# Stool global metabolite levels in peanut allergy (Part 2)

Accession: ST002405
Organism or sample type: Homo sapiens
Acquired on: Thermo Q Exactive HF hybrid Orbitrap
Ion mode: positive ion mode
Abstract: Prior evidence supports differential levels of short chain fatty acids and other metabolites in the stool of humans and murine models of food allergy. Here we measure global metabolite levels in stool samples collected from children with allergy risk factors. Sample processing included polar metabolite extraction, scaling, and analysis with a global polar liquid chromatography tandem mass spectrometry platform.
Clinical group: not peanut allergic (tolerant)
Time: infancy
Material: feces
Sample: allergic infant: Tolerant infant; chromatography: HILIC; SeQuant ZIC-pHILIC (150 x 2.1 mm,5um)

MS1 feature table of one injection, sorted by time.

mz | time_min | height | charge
207.081 | 7.62 | 9.3e4 | -
384.153 | 7.62 | 9.0e4 | -
400.196 | 7.62 | 7.6e4 | -
202.108 | 7.62 | 7.1e4 | -
182.103 | 7.62 | 7.1e4 | -
124.087 | 7.62 | 6.4e4 | -
133.099 | 7.64 | 2.5e5 | -
247.153 | 7.64 | 2.0e5 | 1
247.155 | 7.64 | 1.8e5 | 1
139.089 | 7.64 | 1.3e5 | -
201.038 | 7.64 | 9.8e4 | -
378.251 | 7.64 | 9.1e4 | -
140.126 | 7.64 | 7.9e4 | -
279.135 | 7.64 | 7.8e4 | -
207.080 | 7.64 | 7.7e4 | -
339.166 | 7.64 | 7.1e4 | -
141.035 | 7.67 | 3.2e5 | -
141.095 | 7.67 | 2.6e5 | -
132.131 | 7.67 | 1.7e5 | -
286.130 | 7.67 | 1.6e5 | -
196.082 | 7.67 | 1.6e5 | -
185.104 | 7.67 | 1.0e5 | -
165.076 | 7.67 | 1.0e5 | -
132.047 | 7.67 | 9.4e4 | -
551.125 | 7.67 | 8.9e4 | -
378.246 | 7.67 | 7.8e4 | -
356.217 | 7.67 | 7.2e4 | -
759.218 | 7.67 | 7.0e4 | -
294.117 | 7.69 | 5.0e5 | 1
294.119 | 7.69 | 4.8e5 | 1
276.107 | 7.69 | 2.6e5 | -
230.113 | 7.69 | 2.1e5 | -
229.144 | 7.69 | 1.5e5 | -
175.072 | 7.69 | 1.5e5 | -
131.742 | 7.69 | 1.1e5 | -
284.135 | 7.69 | 1.0e5 | -
364.181 | 7.69 | 9.8e4 | -
128.071 | 7.69 | 9.4e4 | -
132.464 | 7.69 | 9.2e4 | -
433.185 | 7.69 | 8.7e4 | -
137.081 | 7.69 | 8.6e4 | -
222.079 | 7.69 | 7.9e4 | -
226.107 | 7.71 | 2.4e5 | -
286.127 | 7.71 | 1.6e5 | -
141.465 | 7.71 | 1.6e5 | -
123.041 | 7.71 | 1.1e5 | -
81.034 | 7.71 | 1.0e5 | -
316.099 | 7.71 | 9.5e4 | -
384.150 | 7.71 | 8.9e4 | -
202.228 | 7.71 | 8.6e4 | -
179.056 | 7.71 | 8.4e4 | -
215.102 | 7.71 | 6.9e4 | -
230.114 | 7.73 | 2.7e5 | -
146.981 | 7.73 | 2.4e5 | -
200.092 | 7.73 | 2.2e5 | -
232.128 | 7.73 | 2.2e5 | -
148.043 | 7.73 | 2.2e5 | -
226.108 | 7.73 | 2.1e5 | -
219.135 | 7.73 | 2.1e5 | -
131.071 | 7.73 | 1.4e5 | -
136.064 | 7.73 | 1.3e5 | -
150.078 | 7.73 | 1.3e5 | -
137.081 | 7.73 | 1.2e5 | -
364.177 | 7.73 | 1.2e5 | -
85.065 | 7.73 | 1.1e5 | -
180.160 | 7.73 | 1.0e5 | -
342.111 | 7.73 | 9.9e4 | -
348.149 | 7.73 | 9.6e4 | -
319.139 | 7.73 | 8.3e4 | -
124.053 | 7.73 | 8.0e4 | -
237.088 | 7.76 | 2.8e5 | -
141.083 | 7.76 | 2.5e5 | -
152.071 | 7.76 | 2.3e5 | -
141.005 | 7.76 | 2.3e5 | -
261.096 | 7.76 | 2.2e5 | -
171.150 | 7.76 | 2.0e5 | -
141.126 | 7.76 | 2.0e5 | -
163.080 | 7.76 | 2.0e5 | -
232.130 | 7.76 | 1.7e5 | -
186.076 | 7.76 | 1.7e5 | -
123.030 | 7.76 | 1.6e5 | -
149.081 | 7.76 | 1.3e5 | -
433.187 | 7.76 | 1.2e5 | -
316.102 | 7.76 | 1.0e5 | -
196.060 | 7.76 | 9.4e4 | -
204.123 | 7.76 | 9.4e4 | -
279.133 | 7.76 | 9.2e4 | -
348.145 | 7.76 | 8.7e4 | -
220.118 | 7.76 | 8.4e4 | -
122.072 | 7.78 | 5.1e5 | -
237.086 | 7.78 | 3.0e5 | -
113.060 | 7.78 | 2.1e5 | -
209.063 | 7.78 | 2.0e5 | -
261.093 | 7.78 | 1.7e5 | -
164.038 | 7.78 | 1.4e5 | -
219.133 | 7.78 | 1.4e5 | -
354.283 | 7.78 | 1.4e5 | -
339.157 | 7.78 | 9.3e4 | -
267.096 | 7.78 | 9.2e4 | -
140.668 | 7.81 | 3.1e5 | 3
